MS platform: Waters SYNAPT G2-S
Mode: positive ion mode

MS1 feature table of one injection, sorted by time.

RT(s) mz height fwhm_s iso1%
411 470.129 3.9e2 17 -
411 429.082 3.3e2 4 -
411 199.104 3.2e2 33 -
411 236.087 3.0e2 19 -
412 319.128 4.2e2 27 -
412 295.171 3.5e2 8 -
412 615.395 2.9e2 29 -
413 528.504 5.2e2 12 -
413 551.627 4.5e2 18 -
413 366.403 3.9e2 22 -
413 577.245 3.5e2 8 -
413 764.630 3.2e2 24 -
413 417.103 3.1e2 29 -
413 240.229 3.0e2 20 -
413 269.020 2.9e2 8 -
413 368.419 2.9e2 28 -
414 294.069 5.9e2 9 -
414 185.078 5.8e2 27 -
414 454.155 4.5e2 31 -
414 291.081 3.6e2 22 -
414 670.264 2.9e2 7 -
414 705.126 2.9e2 21 -
414 230.137 2.9e2 31 -
414 373.068 2.8e2 21 -
415 665.568 5.5e2 13 -
415 408.173 5.3e2 70 -
415 422.187 4.6e2 38 -
415 361.065 4.5e2 21 -
415 185.060 3.4e2 31 -
415 197.078 3.0e2 14 -
415 253.114 2.9e2 18 -
416 404.203 5.2e2 10 -
416 316.084 3.9e2 15 -
416 615.200 3.0e2 19 -
418 360.082 5.9e2 22 -
418 556.434 5.1e2 8 -
418 542.557 4.0e2 21 -
418 214.086 2.9e2 19 -
418 472.443 2.8e2 31 -
419 373.136 5.3e2 11 -
419 447.130 3.9e2 21 -
419 345.092 3.5e2 18 -
419 461.198 3.3e2 16 -
419 537.158 3.2e2 63 -
419 361.115 3.0e2 18 -
420 353.212 4.3e2 41 -
420 600.456 3.8e2 21 -
421 300.213 3.3e2 13 -
421 199.105 2.9e2 34 -
423 352.120 4.3e2 10 -
423 305.060 2.9e2 49 -
424 258.076 5.5e2 7 -
424 705.116 3.6e2 14 -
424 346.343 3.0e2 5 -
425 665.576 5.4e2 9 -
425 779.139 5.1e2 47 -
425 289.085 4.3e2 27 -
425 181.167 4.1e2 19 -
425 474.460 3.8e2 16 -
425 309.040 3.7e2 7 -
425 838.227 3.1e2 16 -
426 324.145 5.2e2 12 -
426 269.018 3.7e2 10 -
426 691.326 3.2e2 10 -
427 457.156 4.7e2 10 -
428 801.239 5.3e2 7 -
428 473.126 5.2e2 9 -
428 780.145 3.6e2 19 -
428 329.099 3.5e2 12 -
428 237.071 3.5e2 12 -
428 275.088 3.2e2 14 -
431 763.207 6.0e2 57 -
432 763.200 3.9e2 19 -
432 538.155 3.1e2 33 -
432 163.073 2.9e2 12 -
433 306.302 3.9e2 75 -
433 445.284 2.9e2 12 -
434 506.275 4.2e2 10 -
434 387.089 3.2e2 9 -
435 630.273 3.7e2 23 -
435 780.138 3.1e2 51 -
435 356.064 2.9e2 8 -
436 422.465 3.3e2 86 -
437 387.119 5.0e2 15 -
437 332.303 4.9e2 8 -
437 570.588 3.8e2 29 -
437 169.046 2.9e2 9 -
437 429.233 2.9e2 33 -
437 300.216 2.9e2 6 -
438 800.237 5.4e2 35 -
438 155.068 5.2e2 20 -
438 346.200 3.1e2 12 -
438 166.085 3.1e2 17 -
440 316.084 4.5e2 19 -
440 516.529 3.0e2 18 -
442 501.189 5.7e2 17 -
442 224.086 5.0e2 9 -
442 528.507 4.4e2 18 -
442 424.196 3.8e2 13 -
442 280.113 3.3e2 14 -
